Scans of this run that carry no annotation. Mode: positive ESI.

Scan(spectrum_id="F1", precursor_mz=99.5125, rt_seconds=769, msms={
    88.003: 8.33,
    88.060: 10.00,
    97.011: 100.00,
    98.008: 34.45
})

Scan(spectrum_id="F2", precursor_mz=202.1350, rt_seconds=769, msms={
    87.026: 6.43,
    100.113: 11.25,
    120.058: 100.00,
    121.062: 8.36,
    122.027: 3.54,
    122.054: 17.04,
    131.155: 8.68,
    132.965: 6.11,
    143.140: 5.79,
    159.941: 5.47,
    160.911: 5.79,
    174.053: 7.07,
    175.122: 7.07,
    177.960: 9.97,
    179.979: 14.15,
    196.970: 12.22,
    197.997: 9.00,
    202.138: 40.50
})

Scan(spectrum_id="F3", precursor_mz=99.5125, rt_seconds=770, msms={
    83.100: 9.15,
    88.004: 20.26,
    92.948: 20.91,
    96.010: 35.30,
    97.010: 100.00
})

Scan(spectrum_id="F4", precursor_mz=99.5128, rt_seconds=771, msms={
    88.006: 100.00,
    89.003: 23.94,
    97.008: 21.13,
    98.009: 23.94
})

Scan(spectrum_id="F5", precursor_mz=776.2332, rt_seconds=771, msms={
    87.043: 23.39,
    223.063: 50.83,
    225.045: 27.15,
    281.054: 24.46,
    285.005: 33.86,
    297.080: 30.91,
    299.064: 74.46,
    300.064: 31.18,
    355.071: 93.80,
    356.072: 25.81,
    357.065: 27.69,
    359.027: 59.52,
    371.101: 100.00,
    372.100: 38.18,
    373.095: 36.16,
    429.088: 34.28,
    445.119: 47.71,
    693.987: 37.92
})

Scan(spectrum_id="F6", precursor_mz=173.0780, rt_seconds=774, msms={
    130.056: 5.45,
    130.934: 5.86,
    132.058: 3.23,
    133.931: 4.85,
    148.974: 3.43,
    151.940: 9.90,
    153.033: 5.25,
    154.113: 5.45,
    169.953: 6.67,
    173.079: 100.00
})

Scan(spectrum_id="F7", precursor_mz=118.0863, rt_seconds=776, msms={
    76.934: 23.88,
    118.086: 100.00
})

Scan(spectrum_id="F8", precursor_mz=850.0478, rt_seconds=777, msms={
    183.955: 2.98,
    195.148: 3.06,
    233.178: 2.98,
    288.987: 3.06,
    358.945: 4.00,
    543.958: 3.49,
    563.962: 5.28,
    635.969: 3.57,
    655.972: 3.92,
    675.980: 14.29,
    693.978: 3.92,
    806.521: 3.41,
    807.800: 2.98,
    808.000: 100.00,
    808.993: 13.95,
    809.992: 3.41,
    814.545: 3.23,
    850.049: 30.64
})

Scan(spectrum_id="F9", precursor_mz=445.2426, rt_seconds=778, msms={
    80.947: 9.11,
    81.072: 6.51,
    107.089: 5.73,
    107.969: 14.59,
    132.106: 10.94,
    138.905: 6.77,
    149.026: 15.62,
    164.966: 8.07,
    190.900: 7.55,
    315.097: 5.73,
    354.169: 8.33,
    376.769: 7.81,
    385.905: 6.25,
    400.231: 5.99,
    407.909: 9.64,
    443.296: 17.19,
    443.341: 11.72,
    445.245: 100.00
})

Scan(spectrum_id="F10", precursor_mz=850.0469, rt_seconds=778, msms={
    159.063: 4.82,
    161.088: 3.37,
    236.965: 4.24,
    246.918: 5.40,
    248.917: 4.43,
    282.276: 3.66,
    339.940: 5.30,
    359.948: 4.53,
    543.964: 4.53,
    670.456: 4.14,
    675.982: 13.20,
    805.536: 4.34,
    807.997: 100.00,
    809.000: 14.45,
    814.520: 6.84,
    826.604: 3.85,
    847.577: 6.07,
    850.040: 34.96
})

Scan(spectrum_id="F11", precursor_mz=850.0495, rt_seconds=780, msms={
    129.055: 2.19,
    207.977: 2.25,
    236.959: 5.23,
    245.934: 4.31,
    285.011: 2.32,
    311.212: 2.45,
    359.968: 2.12,
    431.948: 2.98,
    543.969: 2.19,
    563.964: 5.30,
    655.986: 3.51,
    675.979: 7.42,
    805.547: 2.71,
    806.896: 2.52,
    808.001: 100.00,
    809.011: 16.88,
    810.005: 2.32,
    850.046: 35.11
})

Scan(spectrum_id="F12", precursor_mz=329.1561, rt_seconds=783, msms={
    82.946: 12.92,
    158.098: 10.53,
    180.007: 13.88,
    190.900: 10.05,
    193.084: 10.05,
    196.887: 10.05,
    196.979: 13.39,
    207.122: 16.75,
    218.004: 11.48,
    222.863: 10.05,
    234.888: 14.36,
    236.889: 12.44,
    239.877: 10.05,
    250.994: 10.53,
    270.271: 13.39,
    282.286: 19.14,
    293.185: 12.92,
    329.155: 100.00
})

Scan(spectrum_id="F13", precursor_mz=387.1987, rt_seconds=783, msms={
    80.948: 19.49,
    82.945: 8.47,
    151.078: 12.71,
    153.042: 8.47,
    233.898: 10.60,
    245.008: 8.05,
    271.114: 8.90,
    300.176: 12.71,
    325.793: 10.60,
    331.207: 8.47,
    338.336: 11.44,
    339.173: 11.87,
    341.191: 17.80,
    372.279: 8.47,
    384.977: 8.47,
    385.189: 28.39,
    385.252: 54.64,
    387.196: 100.00
})

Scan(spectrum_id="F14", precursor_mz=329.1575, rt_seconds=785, msms={
    90.973: 9.09,
    110.031: 13.22,
    124.086: 11.57,
    125.018: 9.92,
    165.087: 10.74,
    180.921: 13.64,
    185.115: 11.16,
    207.128: 14.05,
    223.165: 9.09,
    226.145: 9.09,
    226.865: 9.50,
    231.027: 10.33,
    233.907: 15.28,
    235.893: 31.40,
    263.889: 18.59,
    264.903: 10.33,
    313.694: 10.74,
    329.156: 100.00
})

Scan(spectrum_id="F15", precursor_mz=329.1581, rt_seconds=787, msms={
    101.068: 10.57,
    183.150: 13.82,
    202.993: 9.35,
    240.870: 10.57,
    247.852: 9.75,
    263.904: 22.77,
    281.899: 12.19,
    283.149: 17.88,
    284.826: 10.16,
    302.821: 11.38,
    305.069: 14.64,
    305.678: 12.60,
    311.191: 11.79,
    314.075: 9.75,
    327.138: 9.75,
    327.233: 10.97,
    327.393: 19.51,
    329.157: 100.00
})

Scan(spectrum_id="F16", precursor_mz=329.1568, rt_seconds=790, msms={
    151.111: 9.36,
    190.897: 7.74,
    234.913: 7.74,
    261.902: 7.74,
    263.886: 13.22,
    264.893: 9.03,
    268.884: 10.00,
    270.292: 9.36,
    281.904: 14.51,
    283.152: 14.84,
    283.283: 11.61,
    284.816: 10.32,
    295.678: 11.61,
    304.681: 10.97,
    326.386: 12.59,
    327.219: 14.20,
    327.384: 8.39,
    329.157: 100.00
})

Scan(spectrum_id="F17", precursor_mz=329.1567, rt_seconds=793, msms={
    99.859: 10.56,
    133.974: 8.91,
    160.125: 9.57,
    189.163: 12.21,
    201.116: 9.57,
    205.039: 10.23,
    233.102: 8.58,
    243.148: 9.57,
    244.981: 8.91,
    247.016: 9.57,
    255.111: 9.24,
    261.890: 10.89,
    264.895: 13.20,
    281.898: 14.86,
    287.117: 11.22,
    327.133: 16.50,
    327.199: 14.53,
    329.154: 100.00
})

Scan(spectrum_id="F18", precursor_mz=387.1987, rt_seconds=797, msms={
    80.945: 13.02,
    123.043: 9.58,
    141.088: 13.02,
    181.076: 11.49,
    187.131: 11.49,
    194.908: 8.04,
    256.119: 9.20,
    329.313: 9.58,
    339.072: 8.81,
    339.345: 11.88,
    341.104: 9.20,
    341.193: 16.48,
    353.946: 8.81,
    364.818: 13.79,
    369.229: 8.43,
    383.789: 14.56,
    385.256: 70.12,
    387.199: 100.00
})

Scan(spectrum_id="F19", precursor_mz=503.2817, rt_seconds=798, msms={
    80.946: 10.08,
    150.968: 11.29,
    176.986: 11.29,
    184.883: 13.71,
    199.166: 12.10,
    202.941: 10.08,
    253.063: 10.08,
    258.883: 9.27,
    301.110: 9.27,
    333.103: 12.10,
    388.250: 17.33,
    407.968: 9.68,
    423.165: 10.08,
    457.277: 14.51,
    483.301: 14.51,
    488.318: 13.31,
    501.338: 21.78,
    503.278: 100.00
})

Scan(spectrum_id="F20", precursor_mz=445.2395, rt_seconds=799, msms={
    98.917: 7.21,
    116.970: 6.25,
    123.044: 7.93,
    127.060: 7.45,
    183.062: 7.69,
    190.905: 6.49,
    195.087: 7.21,
    215.087: 6.25,
    251.134: 7.93,
    329.044: 6.97,
    343.094: 5.77,
    378.767: 7.21,
    384.030: 6.25,
    399.236: 7.21,
    399.292: 8.89,
    412.190: 6.25,
    443.314: 23.32,
    445.239: 100.00
})

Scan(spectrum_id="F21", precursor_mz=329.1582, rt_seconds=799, msms={
    182.884: 15.61,
    183.064: 10.78,
    194.876: 14.50,
    205.158: 9.30,
    209.117: 9.30,
    230.892: 12.63,
    235.901: 15.25,
    245.879: 9.67,
    255.118: 11.90,
    263.897: 14.87,
    272.065: 11.52,
    279.903: 9.30,
    295.692: 9.67,
    297.179: 13.01,
    316.675: 9.67,
    327.145: 22.68,
    327.205: 25.27,
    329.155: 100.00
})

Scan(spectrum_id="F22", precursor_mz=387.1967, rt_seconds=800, msms={
    97.087: 4.95,
    99.044: 5.59,
    140.956: 5.16,
    221.041: 5.59,
    246.197: 5.38,
    272.077: 6.67,
    314.262: 8.39,
    339.346: 7.31,
    341.191: 14.20,
    341.951: 5.59,
    343.054: 5.16,
    349.826: 6.24,
    366.997: 5.16,
    379.972: 6.45,
    385.117: 6.02,
    385.195: 28.17,
    385.257: 36.77,
    387.198: 100.00
})

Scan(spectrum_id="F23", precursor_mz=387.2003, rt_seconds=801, msms={
    137.095: 4.14,
    138.063: 5.33,
    139.077: 5.33,
    201.039: 4.14,
    216.998: 6.31,
    283.151: 7.10,
    284.798: 5.72,
    286.988: 4.14,
    310.924: 4.93,
    342.200: 4.73,
    347.141: 4.34,
    352.264: 5.33,
    369.197: 6.71,
    385.170: 4.34,
    385.255: 35.69,
    385.296: 15.58,
    385.401: 4.34,
    387.196: 100.00
})

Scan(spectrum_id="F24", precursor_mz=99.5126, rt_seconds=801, msms={
    76.936: 19.82,
    88.006: 59.47,
    89.002: 40.53,
    91.005: 25.85,
    97.010: 100.00
})

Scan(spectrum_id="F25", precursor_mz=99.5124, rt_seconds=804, msms={
    79.005: 54.69,
    88.001: 45.34,
    97.007: 100.00,
    97.103: 16.00
})

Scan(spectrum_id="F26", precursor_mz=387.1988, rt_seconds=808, msms={
    80.948: 7.61,
    96.042: 6.25,
    123.040: 7.07,
    137.057: 7.07,
    139.072: 6.52,
    179.100: 7.07,
    192.971: 10.05,
    212.093: 7.34,
    255.121: 11.68,
    271.115: 6.52,
    328.272: 7.88,
    344.006: 7.61,
    366.276: 7.88,
    369.167: 7.07,
    371.225: 8.70,
    385.256: 41.04,
    385.289: 22.56,
    387.202: 100.00
})

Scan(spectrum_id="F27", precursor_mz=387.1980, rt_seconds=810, msms={
    98.914: 6.95,
    149.023: 6.95,
    153.058: 11.20,
    157.142: 8.88,
    158.961: 11.58,
    187.060: 7.34,
    216.255: 18.53,
    251.127: 9.27,
    256.071: 12.74,
    296.991: 7.72,
    311.227: 8.88,
    323.125: 14.28,
    327.137: 9.27,
    358.192: 8.11,
    385.172: 16.21,
    385.199: 13.90,
    385.257: 50.20,
    387.198: 100.00
})

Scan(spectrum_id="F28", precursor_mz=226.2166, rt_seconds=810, msms={
    97.100: 13.75,
    117.978: 24.05,
    118.969: 10.69,
    119.975: 12.60,
    125.074: 13.75,
    127.972: 19.08,
    137.093: 8.78,
    143.960: 27.86,
    145.950: 9.92,
    151.108: 10.69,
    153.065: 11.07,
    161.972: 25.95,
    163.965: 17.55,
    179.976: 59.52,
    184.204: 30.54,
    184.986: 55.71,
    189.001: 8.78,
    226.216: 100.00
})

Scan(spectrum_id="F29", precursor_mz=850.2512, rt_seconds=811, msms={
    223.067: 18.25,
    225.043: 21.67,
    285.008: 21.04,
    299.062: 44.24,
    300.061: 17.81,
    355.068: 100.00,
    356.069: 22.12,
    359.028: 29.76,
    371.101: 82.03,
    372.099: 43.43,
    373.094: 24.01,
    429.088: 26.34,
    445.116: 42.72,
    446.120: 19.87,
    807.998: 98.00,
    809.012: 18.43,
    815.199: 15.01,
    850.245: 25.54
})

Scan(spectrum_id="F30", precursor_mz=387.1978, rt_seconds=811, msms={
    123.034: 8.64,
    154.951: 6.63,
    169.152: 6.34,
    180.113: 8.36,
    183.060: 7.20,
    247.990: 6.05,
    251.910: 6.34,
    279.878: 7.20,
    331.169: 6.34,
    341.194: 24.78,
    341.232: 6.92,
    346.277: 9.22,
    347.141: 8.36,
    349.898: 6.92,
    357.193: 7.50,
    371.116: 6.34,
    385.261: 34.57,
    387.196: 100.00
})

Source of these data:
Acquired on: maXis
Run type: blank
Study: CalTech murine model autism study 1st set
